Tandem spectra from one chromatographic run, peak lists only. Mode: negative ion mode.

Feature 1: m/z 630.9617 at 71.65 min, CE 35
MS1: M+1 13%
'199.1914','135'
'240.0105','124'
'269.1633','103'
'278.9617','172'
'280.8452','1000'
'314.9504','135'
'330.9205','319'
'343.0439','260'
'366.7583','103'
'380.7570','516'
'397.2316','295'
'431.1282','727'
'456.1759','187'
'461.1518','156'
'467.0240','187'
'480.7509','166'
'502.5375','124'
'541.4429','330'
'543.7947','298'
'550.5921','822'
'551.8651','341'
'553.4803','229'
'567.2448','136'
'587.8487','397'
'590.8401','271'
'600.4744','365'
'612.0591','589'
'612.9749','638'

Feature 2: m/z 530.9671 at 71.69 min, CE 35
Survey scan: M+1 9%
'214.9775','129'
'269.1543','123'
'281.0991','740'
'281.9743','211'
'283.1577','141'
'326.3936','218'
'330.8652','543'
'362.8842','132'
'364.4349','151'
'435.3500','132'
'451.2499','140'
'457.0689','123'
'471.0148','246'
'477.1823','359'
'484.2853','303'
'485.2792','548'
'486.2817','188'
'487.1975','283'
'494.2918','608'
'495.2206','250'
'498.6086','213'
'503.7919','129'
'510.2689','246'
'512.2034','1000'
'512.9263','262'
'513.5881','263'
'514.3875','234'
'515.1758','129'

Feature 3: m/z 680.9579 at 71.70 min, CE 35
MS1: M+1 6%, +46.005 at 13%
'231.0847','227'
'249.2695','660'
'269.1102','428'
'277.1938','125'
'278.3101','115'
'279.3386','216'
'280.9154','659'
'431.1794','1000'
'431.9841','354'
'445.1601','858'
'472.9093','115'
'481.1796','124'
'535.1970','250'
'571.3759','102'
'579.0331','327'
'584.3148','239'
'588.6700','137'
'604.3690','261'
'634.4112','618'
'635.3134','519'
'636.4787','341'
'641.2548','113'
'645.4455','341'
'652.2470','193'
'655.7576','172'
'661.1592','690'
'662.0579','813'
'663.2944','215'

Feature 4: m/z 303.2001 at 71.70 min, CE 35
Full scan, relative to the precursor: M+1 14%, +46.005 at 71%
'285.1995','1000'
'287.2159','43'

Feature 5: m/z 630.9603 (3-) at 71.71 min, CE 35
'218.9197','345'
'223.2091','242'
'241.0383','201'
'269.1105','187'
'280.7722','532'
'282.0292','325'
'303.9358','198'
'356.0053','235'
'357.2318','351'
'402.4503','265'
'431.0201','566'
'461.4528','145'
'480.6910','197'
'486.9451','398'
'500.4462','186'
'501.3814','347'
'544.1186','522'
'557.2173','320'
'566.9856','391'
'569.8080','145'
'571.1063','291'
'573.6026','190'
'577.0827','556'
'584.1295','786'
'595.9471','156'
'597.8142','370'
'611.1640','355'
'612.3984','1000'

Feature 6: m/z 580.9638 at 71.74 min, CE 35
'169.0934','58'
'203.8073','87'
'222.0437','58'
'269.1446','346'
'281.1042','1000'
'318.9272','220'
'330.9712','337'
'349.3091','113'
'359.1883','169'
'381.0580','418'
'381.8925','294'
'431.0817','289'
'479.7294','83'
'501.3288','195'
'504.5696','169'
'513.0812','162'
'519.5424','99'
'521.6088','90'
'522.3871','98'
'523.1078','115'
'526.0195','253'
'534.0652','91'
'534.8022','333'
'535.8680','165'
'537.7170','104'
'541.2701','78'
'545.1313','163'
'563.1098','846'

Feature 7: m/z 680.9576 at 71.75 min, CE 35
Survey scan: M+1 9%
'269.1791','223'
'279.1385','579'
'280.9860','334'
'331.0524','264'
'381.0815','540'
'382.1827','370'
'383.2017','211'
'411.9777','211'
'414.2498','486'
'431.1588','431'
'481.1821','574'
'532.5450','184'
'534.2276','227'
'552.6548','217'
'575.7897','330'
'576.6317','197'
'578.4951','237'
'582.0464','1000'
'584.0858','185'
'588.6885','366'
'593.1913','194'
'606.7251','251'
'619.8019','669'
'641.7711','198'
'643.0309','193'
'653.8087','313'
'661.0860','585'
'669.1251','184'

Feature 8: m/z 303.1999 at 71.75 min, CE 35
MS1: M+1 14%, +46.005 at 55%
'285.3008','1000'
'287.2809','48'

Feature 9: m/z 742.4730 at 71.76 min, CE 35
'277.3262','62'
'278.2582','28'
'412.2302','36'
'414.0924','22'
'454.3730','28'
'460.0477','37'
'505.3318','1000'
'506.4191','648'
'508.1154','22'
'521.4981','22'
'531.9216','35'
'590.2769','30'
'628.3845','27'
'670.6840','29'
'672.1840','37'
'680.5390','27'
'691.9047','30'
'696.2101','143'
'696.8851','32'
'697.7719','69'
'700.0941','22'
'719.0933','43'
'722.3661','86'
'724.6519','75'

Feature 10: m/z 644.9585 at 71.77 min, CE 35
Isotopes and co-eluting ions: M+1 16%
'366.9383','22'
'532.3689','21'
'581.0014','1000'
'598.8284','49'
'600.5586','37'
'605.3714','25'
'625.1391','44'
'627.6259','27'

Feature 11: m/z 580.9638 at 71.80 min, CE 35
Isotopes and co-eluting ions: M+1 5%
'168.9356','361'
'218.9258','161'
'251.3156','154'
'269.1403','160'
'281.0419','791'
'318.8549','229'
'331.2305','1000'
'346.2149','119'
'380.9693','376'
'382.3828','169'
'389.8576','148'
'431.0632','453'
'488.0805','115'
'492.6724','298'
'496.0489','109'
'499.8370','213'
'501.4045','242'
'505.2006','257'
'508.5259','518'
'513.3427','214'
'518.5359','241'
'536.0480','201'
'536.9662','478'
'545.3705','315'
'552.4930','391'
'562.2581','109'
'563.2338','714'
'571.2986','121'

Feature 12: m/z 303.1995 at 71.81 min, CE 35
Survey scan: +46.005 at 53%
'259.0355','20'
'285.2398','1000'
'287.2084','41'

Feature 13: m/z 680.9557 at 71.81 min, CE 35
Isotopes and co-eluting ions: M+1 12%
'200.0524','269'
'219.0508','288'
'249.2752','238'
'279.2225','256'
'281.0287','288'
'291.0876','142'
'319.3579','216'
'381.0289','736'
'398.2060','281'
'419.1478','675'
'431.3677','963'
'480.6898','1000'
'481.3527','355'
'503.3520','355'
'532.9746','241'
'534.5639','143'
'589.7077','473'
'593.3508','184'
'603.1977','311'
'609.4456','191'
'619.1536','340'
'620.4924','285'
'634.7612','151'
'637.9639','353'
'662.1730','806'
'663.1431','817'
'665.1253','140'
'667.9785','141'

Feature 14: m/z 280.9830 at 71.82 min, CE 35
'131.0018','44'
'155.1240','40'
'165.8183','35'
'194.1820','44'
'195.0112','100'
'222.9358','47'
'235.1727','97'
'237.1965','477'
'238.8198','116'
'253.1437','64'
'261.1533','37'
'263.1696','910'
'265.1380','1000'
'276.8940','25'

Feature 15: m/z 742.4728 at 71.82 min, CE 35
'267.9568','25'
'277.2322','161'
'278.1013','61'
'293.1910','28'
'343.1920','25'
'443.2376','20'
'447.1158','20'
'487.1650','37'
'505.3747','931'
'506.4634','1000'
'538.3373','46'
'557.0939','21'
'615.2617','48'
'617.7783','34'
'665.6292','58'
'673.8593','104'
'679.5291','32'
'680.7705','24'
'696.2698','521'
'698.7425','23'
'707.1690','39'
'719.2350','43'
'722.0546','47'
'723.6705','21'
'724.2869','25'
'725.5299','50'

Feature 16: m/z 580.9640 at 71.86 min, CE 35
'169.1798','112'
'221.8786','180'
'231.0545','172'
'281.0220','254'
'318.8281','305'
'331.0443','784'
'354.2376','112'
'381.2007','242'
'458.9757','102'
'468.0624','147'
'476.2578','91'
'483.3917','210'
'484.4316','330'
'496.9395','81'
'501.5969','249'
'509.1483','82'
'511.4150','350'
'513.3615','138'
'534.4684','1000'
'535.3918','131'
'536.3948','223'
'537.4728','141'
'549.8929','88'
'552.4717','83'
'556.9828','118'
'561.1664','164'
'563.6390','244'
'579.4488','94'

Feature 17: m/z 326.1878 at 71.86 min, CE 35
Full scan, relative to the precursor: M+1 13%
'170.0579','38'
'182.9826','854'
'183.9852','1000'
'185.0597','312'
'186.0803','67'
'262.2954','51'
'263.1154','63'
'281.1133','30'
'282.2554','36'
'307.2430','90'
'308.2587','102'

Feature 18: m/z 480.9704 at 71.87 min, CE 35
'169.0722','258'
'185.1425','175'
'199.1593','111'
'210.9112','93'
'219.0178','152'
'227.9429','86'
'253.1648','79'
'281.0162','1000'
'331.2044','571'
'344.9770','82'
'371.7246','142'
'383.2294','173'
'390.4339','96'
'392.3865','64'
'406.9702','129'
'411.1933','100'
'419.4476','205'
'423.1781','100'
'425.1198','104'
'434.3991','105'
'435.3652','468'
'436.4416','245'
'437.3829','485'
'441.2846','76'
'444.2522','210'
'445.1779','182'
'447.2195','180'
'463.2542','650'

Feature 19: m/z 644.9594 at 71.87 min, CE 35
'517.5729','30'
'523.5324','35'
'581.0062','1000'
'598.6478','57'
'609.0767','61'

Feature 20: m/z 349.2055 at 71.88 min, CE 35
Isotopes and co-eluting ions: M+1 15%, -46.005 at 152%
'269.2948','141'
'281.3270','26'
'305.0301','235'
'314.1037','57'
'315.9031','35'
'317.2513','1000'
'329.1317','54'
'331.1686','179'
'332.2756','43'
'333.3192','43'

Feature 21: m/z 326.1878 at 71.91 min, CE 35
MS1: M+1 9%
'182.9693','821'
'184.0023','1000'
'185.0648','319'
'186.0211','65'
'197.0487','38'
'199.0209','38'
'238.9049','28'
'253.1354','24'
'263.2209','71'
'264.2458','38'
'279.0375','55'
'281.2563','40'
'282.3180','40'
'307.2042','137'
'308.1300','73'

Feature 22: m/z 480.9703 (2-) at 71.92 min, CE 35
'168.9404','657'
'203.3919','75'
'218.9418','211'
'223.0911','91'
'236.9726','136'
'244.8750','135'
'281.0647','1000'
'292.9620','156'
'330.2205','109'
'331.0711','529'
'347.2657','82'
'355.3625','104'
'367.1780','117'
'415.9530','92'
'421.1455','79'
'434.9894','546'
'435.8767','92'
'436.6356','340'
'437.4324','174'
'438.4445','77'
'444.3724','249'
'445.3840','420'
'449.3687','95'
'451.2545','230'
'460.1674','150'
'462.7520','236'
'463.5322','729'
'471.2167','159'

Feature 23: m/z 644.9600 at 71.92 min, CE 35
'580.9941','1000'
'586.6387','37'
'608.3815','75'
'625.2241','39'

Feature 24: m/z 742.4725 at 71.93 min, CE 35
'241.1289','35'
'277.3366','144'
'278.1734','25'
'456.1096','34'
'461.4028','28'
'505.1992','1000'
'506.2606','802'
'532.1360','38'
'570.4510','39'
'674.9950','24'
'681.2632','113'
'687.6442','37'
'696.5637','94'
'697.6504','39'
'699.7083','33'
'704.5314','71'
'716.2775','65'
'724.3080','40'
'732.8312','74'
'733.8273','60'

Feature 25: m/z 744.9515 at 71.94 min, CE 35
'255.2233','75'
'278.1479','29'
'279.2326','195'
'391.2437','21'
'414.2498','29'
'415.0353','58'
'416.4022','23'
'483.4543','55'
'506.2846','47'
'507.3876','781'
'508.3192','996'
'509.3803','76'
'680.9351','1000'
'698.3851','33'
'701.3436','38'
'725.0663','65'
'729.2709','36'

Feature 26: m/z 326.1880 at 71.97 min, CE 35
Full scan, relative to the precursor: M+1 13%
'183.0212','778'
'183.9789','1000'
'184.9889','341'
'186.0267','121'
'240.1314','26'
'261.2275','103'
'262.2529','54'
'263.2792','122'
'264.2972','87'
'280.3027','30'
'282.2286','61'
'289.2759','29'
'307.3190','174'
'308.2841','121'
'309.0987','31'
'310.0599','30'

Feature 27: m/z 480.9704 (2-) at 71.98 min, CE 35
'169.0123','596'
'184.6777','161'
'227.1885','284'
'228.1996','185'
'229.3580','266'
'281.1244','1000'
'315.5271','191'
'330.9209','721'
'336.9872','275'
'362.2706','179'
'381.5729','162'
'391.1107','397'
'412.4912','161'
'413.4239','317'
'420.7165','249'
'421.4324','205'
'422.5681','458'
'434.0206','148'
'434.9645','646'
'437.2610','889'
'443.6015','224'
'445.3336','458'
'446.2639','464'
'454.0703','389'
'462.2556','143'
'462.9311','536'
'463.5960','476'
'499.8382','155'

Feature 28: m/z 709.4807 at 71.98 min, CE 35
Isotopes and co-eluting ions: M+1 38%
'279.2098','1000'
'280.2382','382'
'391.0984','22'
'429.1948','43'
'447.3616','94'
'448.1099','82'
'453.4799','25'
'507.3876','31'
'524.7941','29'
'597.5253','30'
'608.4579','21'
'618.3499','23'
'624.6064','34'
'642.2216','44'
'650.2814','104'
'652.0486','34'
'663.8215','30'
'690.1133','32'
'691.0823','29'
'692.2255','36'
'693.4161','45'

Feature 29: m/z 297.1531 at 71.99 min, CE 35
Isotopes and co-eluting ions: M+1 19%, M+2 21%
'148.8716','41'
'170.1105','27'
'183.0136','975'
'184.0493','1000'
'185.0840','61'
'198.1239','34'
'209.0227','40'
'229.0963','20'
'233.1072','129'
'234.9861','107'
'237.2495','24'
'239.0555','41'
'251.2131','81'
'253.2147','485'
'269.2084','59'
'270.2926','37'
'279.2947','517'
'281.2104','232'

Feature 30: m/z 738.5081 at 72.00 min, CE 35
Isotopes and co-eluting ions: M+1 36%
'315.3480','267'
'367.1298','244'
'427.3539','65'
'443.6585','443'
'458.3933','216'
'460.0848','91'
'499.2811','58'
'510.1458','104'
'537.9745','71'
'621.1455','196'
'631.1512','1000'
'652.5895','213'
'671.3462','317'
'673.0827','39'
'677.3215','103'
'686.4678','181'
'691.9941','473'
'694.2892','592'
'695.4376','388'
'702.4560','77'
'705.9324','234'
'709.1016','247'
'718.9186','135'
'719.9658','212'
'723.7167','161'
'736.2947','147'

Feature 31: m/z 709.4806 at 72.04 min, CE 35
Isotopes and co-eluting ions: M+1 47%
'206.8863','24'
'278.0917','21'
'279.2844','1000'
'381.2872','49'
'429.3261','24'
'447.3394','129'
'448.3741','221'
'454.3105','22'
'455.4418','57'
'568.1075','47'
'600.6693','51'
'604.3909','33'
'605.9154','98'
'626.2995','27'
'639.3115','31'
'645.1413','22'
'648.6197','31'
'663.7182','67'
'668.2720','23'
'670.0548','24'
'672.9205','26'
'674.2597','42'
'691.1799','24'
'691.9084','32'

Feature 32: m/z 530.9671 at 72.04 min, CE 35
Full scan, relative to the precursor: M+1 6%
'168.9882','184'
'218.9742','120'
'243.2757','106'
'255.1734','60'
'281.1641','203'
'320.2991','51'
'330.9164','1000'
'380.8897','154'
'386.2435','104'
'401.2351','77'
'434.3190','160'
'435.3143','57'
'457.2236','66'
'459.9564','87'
'469.4504','107'
'471.3998','53'
'475.1126','69'
'479.3535','325'
'481.2011','67'
'484.2050','248'
'485.2017','360'
'486.5422','178'
'493.0359','114'
'494.1802','231'
'495.0862','201'
'496.7160','70'
'512.3569','183'
'513.1669','452'

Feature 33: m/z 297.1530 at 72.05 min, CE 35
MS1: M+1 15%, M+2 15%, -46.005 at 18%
'182.9608','589'
'184.0524','1000'
'211.1397','38'
'225.2052','30'
'229.2641','32'
'233.1859','156'
'235.0786','46'
'237.2495','25'
'255.1874','42'
'261.8475','23'
'269.3062','41'
'281.1671','174'

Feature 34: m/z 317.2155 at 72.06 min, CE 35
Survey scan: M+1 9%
'299.3274','1000'
'301.2220','25'

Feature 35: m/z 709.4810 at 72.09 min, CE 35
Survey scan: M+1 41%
'262.0666','220'
'277.0524','117'
'281.2390','151'
'282.3181','194'
'343.3675','314'
'350.0468','220'
'358.1218','120'
'379.3586','137'
'380.1985','124'
'430.4401','105'
'447.3350','1000'
'448.4989','450'
'522.1601','152'
'555.1325','149'
'564.0918','115'
'581.2416','118'
'618.9507','143'
'619.9346','164'
'625.9687','414'
'636.6806','246'
'638.3896','151'
'642.4829','120'
'664.0051','226'
'666.4771','290'
'686.7600','208'
'689.9909','288'
'691.5772','114'
'692.5930','350'

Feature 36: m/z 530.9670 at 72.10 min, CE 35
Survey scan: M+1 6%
'169.1097','153'
'219.1296','207'
'269.1902','572'
'281.0146','1000'
'283.0441','373'
'291.0605','107'
'309.1034','115'
'331.0452','838'
'341.1965','130'
'342.7807','157'
'380.8932','426'
'419.2120','97'
'434.1475','635'
'442.3764','282'
'449.4295','111'
'453.7841','101'
'456.3127','249'
'463.0698','250'
'469.4188','323'
'470.0342','422'
'484.1093','998'
'486.9839','916'
'489.2786','241'
'494.2471','310'
'495.5358','104'
'497.8309','167'
'512.0012','640'
'513.2249','450'

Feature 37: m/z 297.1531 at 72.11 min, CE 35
'169.1058','26'
'169.9269','25'
'183.0242','1000'
'184.1068','809'
'197.1389','31'
'198.0185','28'
'225.2393','114'
'229.0116','52'
'233.2578','65'
'235.2370','83'
'237.1418','82'
'253.1952','602'
'262.0772','22'
'279.2451','564'
'281.1705','156'

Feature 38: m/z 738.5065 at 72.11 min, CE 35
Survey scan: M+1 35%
'256.9536','80'
'279.2640','1000'
'304.8537','49'
'381.2195','33'
'408.2891','66'
'431.3018','54'
'458.2253','274'
'467.3365','41'
'476.4885','97'
'565.1498','54'
'617.4794','78'
'631.0336','257'
'633.9920','23'
'638.7476','80'
'647.1754','23'
'648.1359','20'
'656.1590','41'
'675.0850','256'
'678.5023','54'
'680.3144','23'
'681.4732','33'
'702.2667','43'
'703.0520','38'
'708.5217','70'
'716.5965','117'

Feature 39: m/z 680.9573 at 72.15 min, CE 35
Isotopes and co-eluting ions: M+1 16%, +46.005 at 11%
'231.1744','204'
'251.1582','345'
'279.2162','945'
'280.2983','178'
'281.1223','1000'
'319.2308','166'
'328.8837','314'
'368.8502','333'
'381.1169','639'
'393.1167','204'
'419.0242','484'
'431.1891','526'
'448.1765','219'
'476.2001','331'
'481.0441','821'
'541.1722','243'
'550.3587','420'
'562.2849','372'
'600.5178','191'
'613.1788','295'
'621.1996','191'
'634.3601','785'
'635.6501','387'
'636.9326','582'
'645.1718','230'
'662.7211','384'
'670.7176','320'
'678.9967','241'

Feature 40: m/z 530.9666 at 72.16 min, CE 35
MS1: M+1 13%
'169.0972','123'
'215.2004','132'
'259.1801','328'
'268.9476','408'
'281.0807','661'
'282.2890','149'
'298.3338','213'
'317.0536','116'
'331.0391','1000'
'381.0651','137'
'398.1910','123'
'430.3024','222'
'431.0795','224'
'434.3117','310'
'435.4543','231'
'441.3575','178'
'459.3810','216'
'463.4066','151'
'468.3862','154'
'472.4924','179'
'484.5085','237'
'485.4815','741'
'487.2738','479'
'489.2753','206'
'494.1442','832'
'511.0146','286'
'512.3915','222'
'513.4848','656'

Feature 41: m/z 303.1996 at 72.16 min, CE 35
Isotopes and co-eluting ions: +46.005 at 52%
'259.0056','20'
'285.1924','1000'
'287.2126','44'

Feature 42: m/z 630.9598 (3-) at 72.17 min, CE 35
'238.8890','178'
'280.0730','88'
'282.0146','88'
'305.1121','78'
'319.3961','78'
'331.0491','368'
'347.2216','176'
'357.2482','88'
'365.4743','118'
'380.8605','314'
'393.1615','78'
'415.1809','136'
'433.1946','94'
'438.9155','83'
'443.0839','163'
'455.1129','94'
'462.1530','110'
'472.2756','181'
'483.1703','104'
'489.3820','102'
'531.5167','172'
'584.4836','384'
'585.2671','180'
'586.2123','286'
'593.9142','92'
'596.2983','202'
'611.2072','88'
'612.5311','1000'

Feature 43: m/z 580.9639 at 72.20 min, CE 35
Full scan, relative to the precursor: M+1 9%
'219.2214','58'
'245.0149','60'
'269.0732','250'
'281.0545','690'
'319.1168','114'
'327.0168','95'
'331.0635','1000'
'332.3332','153'
'376.8293','60'
'380.0984','75'
'381.2358','572'
'406.2429','111'
'410.4764','100'
'430.8143','113'
'433.7840','155'
'479.4568','58'
'484.3188','138'
'513.2183','78'
'519.4835','236'
'521.0170','123'
'533.7240','118'
'534.4955','137'
'535.2485','171'
'536.2671','127'
'537.2516','89'
'561.1949','190'
'562.3006','78'
'563.3344','397'

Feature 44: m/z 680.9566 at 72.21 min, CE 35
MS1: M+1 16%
'278.8753','330'
'281.2080','1000'
'293.2618','154'
'306.8201','319'
'319.1287','389'
'331.0491','647'
'369.2830','248'
'381.2083','238'
'381.9323','225'
'389.3344','165'
'430.9469','432'
'463.4884','134'
'481.3011','190'
'532.1607','205'
'594.2908','147'
'600.0185','281'
'600.9002','247'
'612.8943','549'
'623.6987','145'
'631.6924','158'
'634.6721','433'
'636.3317','292'
'637.3366','271'
'643.1025','143'
'656.8028','179'
'661.1635','213'
'662.4194','555'
'663.2615','138'

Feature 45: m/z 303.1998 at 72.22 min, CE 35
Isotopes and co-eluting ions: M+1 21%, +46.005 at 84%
'285.1974','1000'
'287.1547','25'

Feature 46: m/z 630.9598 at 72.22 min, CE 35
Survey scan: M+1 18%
'268.8841','381'
'300.2681','324'
'308.9715','333'
'319.0688','275'
'328.7968','186'
'331.1068','270'
'368.8057','123'
'373.0764','315'
'381.1418','391'
'418.1272','198'
'431.1734','225'
'483.2325','264'
'511.9733','198'
'539.0246','162'
'557.1499','463'
'563.2236','448'
'568.3583','209'
'569.8239','292'
'584.2751','697'
'585.0240','345'
'587.2422','191'
'588.0582','399'
'589.2089','401'
'594.6913','239'
'595.5663','491'
'604.5880','209'
'612.2252','1000'
'613.0461','262'

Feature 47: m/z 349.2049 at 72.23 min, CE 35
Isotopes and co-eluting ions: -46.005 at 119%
'225.1620','222'
'241.2113','105'
'253.1840','32'
'257.2929','34'
'261.1930','60'
'305.0224','150'
'313.3166','53'
'314.1488','30'
'317.2484','1000'
'318.3452','20'
'320.1213','30'
'320.7988','60'
'323.1370','25'
'329.1702','90'
'331.2178','176'
'332.0146','52'
'333.3033','24'

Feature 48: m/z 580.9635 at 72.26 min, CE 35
'221.9033','94'
'280.9493','1000'
'282.1486','72'
'319.0919','68'
'322.2518','102'
'331.1020','535'
'359.0640','181'
'381.0138','279'
'381.6564','75'
'385.1522','136'
'409.4704','112'
'432.2251','90'
'466.1811','90'
'475.1460','64'
'484.4762','360'
'490.7399','207'
'501.4304','90'
'518.7333','174'
'521.5284','161'
'534.0983','163'
'534.9376','440'
'536.2978','103'
'537.2969','62'
'541.4112','64'
'544.2440','237'
'545.6014','131'
'561.0246','155'
'575.2664','60'

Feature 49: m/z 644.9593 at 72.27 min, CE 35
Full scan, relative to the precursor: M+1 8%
'417.4302','21'
'457.5097','22'
'580.9545','1000'
'606.4254','24'
'626.9600','45'

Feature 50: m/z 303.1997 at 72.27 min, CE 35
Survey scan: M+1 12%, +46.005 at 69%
'285.2496','1000'

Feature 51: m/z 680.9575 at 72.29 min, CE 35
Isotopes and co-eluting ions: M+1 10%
'217.0495','92'
'218.8781','87'
'279.1757','522'
'319.0245','291'
'331.2648','96'
'368.3274','247'
'381.3250','185'
'412.4768','176'
'417.4458','122'
'431.1685','295'
'439.8356','176'
'450.7883','140'
'460.1962','226'
'480.9368','916'
'491.2401','555'
'524.2891','172'
'531.1276','1000'
'577.1277','122'
'584.2819','414'
'589.6434','184'
'612.9739','224'
'614.3989','137'
'617.2452','185'
'636.9015','359'
'637.9764','352'
'645.1982','105'
'653.2012','113'
'662.3945','905'

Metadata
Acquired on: LTQ-FT (Thermo Fisher Scientific)
This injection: blank injection
Dataset: LC-MS analysis of parsley
